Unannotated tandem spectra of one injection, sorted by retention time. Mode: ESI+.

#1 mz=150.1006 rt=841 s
80.946, 284
82.941, 160
90.975, 76
109.072, 58
121.087, 76
122.075, 95
122.092, 80
123.062, 65
124.077, 73
133.068, 222
150.100, 1000

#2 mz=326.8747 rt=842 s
90.975, 1000
158.964, 798
203.846, 75
210.878, 86
233.897, 153
239.073, 135
243.880, 95
244.902, 84
256.889, 81
261.892, 320
262.894, 156
263.861, 141
267.091, 104
279.907, 138
284.907, 112
303.972, 81
304.918, 158
325.130, 92

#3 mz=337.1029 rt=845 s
80.949, 806
82.926, 516
82.947, 709
107.052, 742
111.118, 774
152.968, 677
177.087, 967
214.134, 839
226.952, 548
236.134, 548
240.985, 709
243.847, 839
269.858, 1000
294.042, 806
299.112, 839
334.966, 580
335.219, 677
335.313, 839

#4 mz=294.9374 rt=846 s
82.943, 118
84.037, 88
90.974, 448
115.960, 88
158.962, 1000
166.082, 96
175.109, 88
175.954, 121
176.057, 55
226.951, 511
227.952, 59
241.130, 62
251.136, 92
252.270, 99

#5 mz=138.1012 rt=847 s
80.948, 57
98.055, 52
111.089, 35
116.971, 60
120.066, 55
121.078, 80
122.023, 62
122.094, 40
138.101, 1000

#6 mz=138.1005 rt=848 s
80.946, 145
97.046, 87
108.067, 74
110.093, 61
115.971, 106
116.968, 190
118.968, 58
138.098, 1000

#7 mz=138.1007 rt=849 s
80.050, 86
96.079, 69
98.062, 119
105.062, 41
111.093, 55
116.969, 39
121.074, 61
138.103, 1000

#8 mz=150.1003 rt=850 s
80.946, 342
82.943, 57
122.098, 86
127.050, 80
132.080, 71
133.910, 33
137.091, 54
150.101, 1000

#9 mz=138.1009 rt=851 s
80.943, 37
95.058, 44
96.054, 42
96.942, 34
119.957, 44
121.067, 49
122.068, 40
138.102, 1000

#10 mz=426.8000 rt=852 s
90.975, 1000
96.924, 145
117.954, 107
151.040, 117
174.933, 103
184.885, 112
190.900, 435
216.917, 224
226.954, 131
244.846, 150
251.989, 98
253.906, 159
258.888, 107
258.964, 117
260.936, 122
293.871, 173
424.698, 103
425.291, 117

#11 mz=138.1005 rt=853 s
80.947, 102
112.048, 50
119.059, 61
138.102, 1000

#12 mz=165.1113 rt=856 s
80.937, 93
83.041, 145
112.949, 55
123.052, 69
123.096, 65
124.035, 62
124.088, 427
125.086, 128
126.075, 79
135.084, 128
136.088, 83
137.987, 55
138.088, 97
147.093, 86
148.085, 210
149.094, 86
150.040, 59
165.112, 1000

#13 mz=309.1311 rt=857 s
80.945, 84
90.977, 189
103.984, 81
106.948, 57
138.904, 98
162.101, 67
175.037, 74
177.092, 91
241.064, 57
243.928, 61
267.955, 54
268.114, 64
269.133, 67
275.133, 77
307.148, 57
307.220, 145
307.312, 64
309.128, 1000

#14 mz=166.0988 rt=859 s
82.064, 74
102.087, 101
107.060, 160
123.093, 86
124.087, 210
125.041, 97
139.984, 74
148.085, 233
149.090, 136
166.101, 1000

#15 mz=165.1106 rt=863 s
107.965, 46
119.971, 25
121.076, 44
122.070, 41
123.091, 64
124.085, 208
125.071, 133
136.111, 62
139.082, 37
147.045, 41
147.092, 102
147.952, 35
148.088, 56
165.110, 1000

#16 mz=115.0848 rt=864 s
99.994, 139
115.086, 1000

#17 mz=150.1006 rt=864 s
94.066, 62
109.068, 81
110.051, 70
111.061, 77
126.967, 70
133.071, 85
150.101, 1000

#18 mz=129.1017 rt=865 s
118.966, 89
129.101, 1000

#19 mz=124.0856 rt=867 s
83.061, 7
124.085, 1000

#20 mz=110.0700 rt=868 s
88.004, 285
97.009, 236
98.005, 88
100.007, 46
106.016, 93
107.012, 51
110.070, 1000

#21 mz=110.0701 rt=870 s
87.002, 37
97.012, 47
106.015, 45
110.069, 1000

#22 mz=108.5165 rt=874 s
88.999, 686
93.042, 686
108.516, 1000

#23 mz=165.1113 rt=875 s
81.037, 16
83.059, 125
94.064, 47
118.972, 74
122.067, 53
123.091, 46
124.079, 77
125.077, 117
126.086, 41
137.075, 40
147.064, 20
147.087, 36
148.095, 43
149.066, 20
149.088, 84
165.110, 1000

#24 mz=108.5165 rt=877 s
98.512, 1000

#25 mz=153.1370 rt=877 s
109.071, 32
111.054, 27
111.089, 88
112.066, 21
112.085, 37
120.964, 29
153.138, 1000

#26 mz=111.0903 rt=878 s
78.999, 57
88.004, 423
89.001, 114
97.008, 1000
97.974, 31
98.006, 215
98.065, 29
99.079, 57
100.011, 145
104.015, 33
106.014, 815
107.009, 223
109.018, 272
111.091, 417

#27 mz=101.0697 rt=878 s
84.995, 35
89.000, 68
90.001, 31
97.009, 63
97.030, 21
98.007, 227
101.070, 1000

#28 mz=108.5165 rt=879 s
87.004, 586
88.003, 129
89.006, 65
89.950, 46
96.009, 248
97.006, 129
97.894, 33
97.933, 37
98.013, 1000
98.952, 37
100.021, 36
105.015, 119
106.015, 114

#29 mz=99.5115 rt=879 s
78.998, 32
83.998, 20
87.001, 15
87.966, 21
88.004, 388
88.061, 16
88.966, 16
89.002, 82
96.007, 16
97.009, 1000
97.123, 20
98.007, 204

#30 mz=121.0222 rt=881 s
78.929, 270
79.016, 710
80.935, 310
84.962, 520
88.002, 260
88.024, 240
92.130, 200
96.938, 510
96.994, 370
97.027, 290
97.953, 260
104.067, 380
109.004, 280
111.969, 180
113.962, 190
115.969, 350
117.955, 1000
118.971, 230

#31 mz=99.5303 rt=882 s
74.938, 64
77.999, 205
78.999, 131
82.997, 46
87.003, 805
88.003, 805
88.023, 252
90.946, 35
92.947, 72
94.042, 42
96.008, 988
97.009, 1000
97.028, 219
98.006, 83

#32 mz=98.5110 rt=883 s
77.998, 68
78.998, 29
82.994, 26
86.006, 60
87.003, 891
87.049, 29
88.004, 71
89.001, 29
90.011, 31
90.860, 41
90.943, 46
95.011, 112
95.864, 23
96.009, 1000
96.131, 22
96.950, 31
97.008, 137

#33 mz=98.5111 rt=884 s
76.995, 25
77.999, 66
79.040, 25
82.998, 27
86.004, 69
86.948, 21
87.004, 962
90.947, 93
95.009, 44
96.008, 1000
96.101, 15
97.011, 108

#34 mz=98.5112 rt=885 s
74.939, 19
77.999, 83
86.006, 84
87.003, 1000
88.002, 53
88.953, 20
90.947, 62
95.011, 67
96.008, 877
96.106, 15
97.008, 81

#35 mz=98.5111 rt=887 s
77.997, 52
82.994, 32
84.003, 19
86.005, 59
86.024, 21
87.003, 938
87.077, 18
88.005, 39
89.964, 18
90.011, 30
90.947, 69
95.010, 66
96.009, 1000
96.085, 19
96.948, 21
97.009, 101

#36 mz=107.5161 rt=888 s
78.994, 285
86.004, 798
87.001, 78
88.934, 197
93.018, 161
95.012, 1000
96.009, 181
97.952, 124

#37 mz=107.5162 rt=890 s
86.005, 1000
86.060, 181
95.010, 819
104.014, 375

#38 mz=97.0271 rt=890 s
78.000, 208
86.004, 294
87.002, 1000
87.030, 211
88.953, 68
90.946, 172
95.016, 158

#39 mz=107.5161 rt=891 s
86.007, 1000
87.005, 191
88.950, 76
95.012, 928
95.031, 215
95.997, 88
96.006, 88
97.011, 108
105.013, 139

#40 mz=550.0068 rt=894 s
115.957, 151
131.972, 45
133.966, 209
151.977, 75
321.932, 49
467.732, 39
468.238, 40
494.752, 43
502.745, 42
525.991, 77
526.991, 1000
527.452, 40
527.496, 369
527.994, 114
537.006, 37
538.497, 118
538.987, 41
539.518, 55

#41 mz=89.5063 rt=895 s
77.093, 15
77.999, 69
79.017, 11
82.026, 12
86.005, 59
87.004, 1000
87.042, 11
87.075, 16

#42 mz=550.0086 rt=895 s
115.959, 164
133.967, 129
151.981, 59
229.918, 61
247.931, 78
250.904, 57
319.930, 89
360.861, 47
453.948, 54
493.270, 49
508.772, 51
525.999, 99
526.994, 1000
527.495, 354
527.996, 147
536.982, 48
538.503, 185
539.007, 74

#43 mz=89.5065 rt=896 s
77.998, 85
82.995, 11
87.003, 1000
87.997, 24

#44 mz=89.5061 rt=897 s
77.998, 62
78.064, 12
82.995, 10
86.005, 63
87.003, 1000
88.003, 12

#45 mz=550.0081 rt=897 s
115.959, 184
133.968, 364
247.930, 64
319.933, 39
321.928, 39
453.951, 40
493.717, 57
497.756, 50
507.296, 50
511.783, 41
525.997, 73
526.991, 1000
527.490, 204
527.997, 102
536.003, 46
537.501, 43
538.516, 97
538.998, 105

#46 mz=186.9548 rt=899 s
74.951, 323
90.948, 368
97.972, 282
100.940, 236
114.970, 405
117.977, 232
118.940, 423
119.951, 300
123.942, 250
135.941, 273
141.955, 236
145.934, 223
146.967, 268
153.952, 345
161.945, 245
163.938, 977
179.958, 173
181.948, 1000

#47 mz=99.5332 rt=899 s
77.001, 19
77.997, 17
81.939, 23
86.007, 82
86.952, 18
87.004, 1000
88.001, 31
88.021, 25
88.950, 35
90.943, 23
95.011, 31
96.008, 682
97.011, 123
97.953, 19
97.970, 23
98.003, 22

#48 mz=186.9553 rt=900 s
90.946, 133
105.935, 243
114.953, 99
114.969, 278
115.936, 119
117.933, 111
117.978, 219
118.941, 332
119.953, 143
123.945, 133
128.954, 171
135.944, 338
136.952, 298
145.928, 223
153.956, 227
163.941, 581
174.985, 97
181.949, 1000

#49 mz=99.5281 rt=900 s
77.999, 56
78.081, 26
78.998, 22
82.995, 21
86.006, 35
87.004, 1000
87.033, 16
88.005, 61
88.024, 16
90.947, 102
92.949, 18
95.013, 24
95.919, 16
96.009, 603
97.011, 69
97.029, 20
97.970, 34
98.007, 33

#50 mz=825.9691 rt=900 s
263.901, 313
280.937, 122
287.918, 148
355.912, 130
357.886, 148
377.914, 165
453.961, 122
469.914, 235
577.969, 165
581.932, 139
693.945, 300
707.576, 178
711.951, 130
746.572, 130
748.400, 126
749.188, 209
822.021, 183
825.966, 1000

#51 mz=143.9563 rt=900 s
84.959, 402
90.945, 121
94.942, 53
97.968, 1000
105.933, 78
113.963, 637
114.960, 78
114.977, 89
115.963, 82
115.978, 285
116.974, 117
117.979, 85
121.965, 281
122.020, 110
123.963, 75
128.929, 135
130.961, 75
131.970, 132

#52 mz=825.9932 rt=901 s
261.913, 500
263.903, 604
282.903, 586
309.919, 621
337.900, 741
358.892, 655
581.946, 724
582.924, 552
693.967, 862
694.955, 534
695.948, 1000
721.616, 500
735.620, 517
736.090, 690
737.409, 552
747.586, 483
752.837, 672
770.588, 655

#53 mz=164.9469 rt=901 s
84.960, 1000
85.946, 62
102.975, 72
105.935, 98
107.947, 120
117.937, 62
125.987, 301
129.948, 83
135.951, 72
137.061, 72
142.965, 51
143.082, 156
144.000, 123
146.940, 72
162.005, 159

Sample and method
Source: Citrus sinensis
Mass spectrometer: maXis 4G
Study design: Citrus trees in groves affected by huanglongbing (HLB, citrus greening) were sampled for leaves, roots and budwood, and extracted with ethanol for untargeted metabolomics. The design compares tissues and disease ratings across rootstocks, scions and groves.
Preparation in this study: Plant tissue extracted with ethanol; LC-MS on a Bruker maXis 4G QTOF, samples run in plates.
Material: Leaf
Hlb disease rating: 5
Strain: Valencia
Genotype: rootstock: Swingle
Study: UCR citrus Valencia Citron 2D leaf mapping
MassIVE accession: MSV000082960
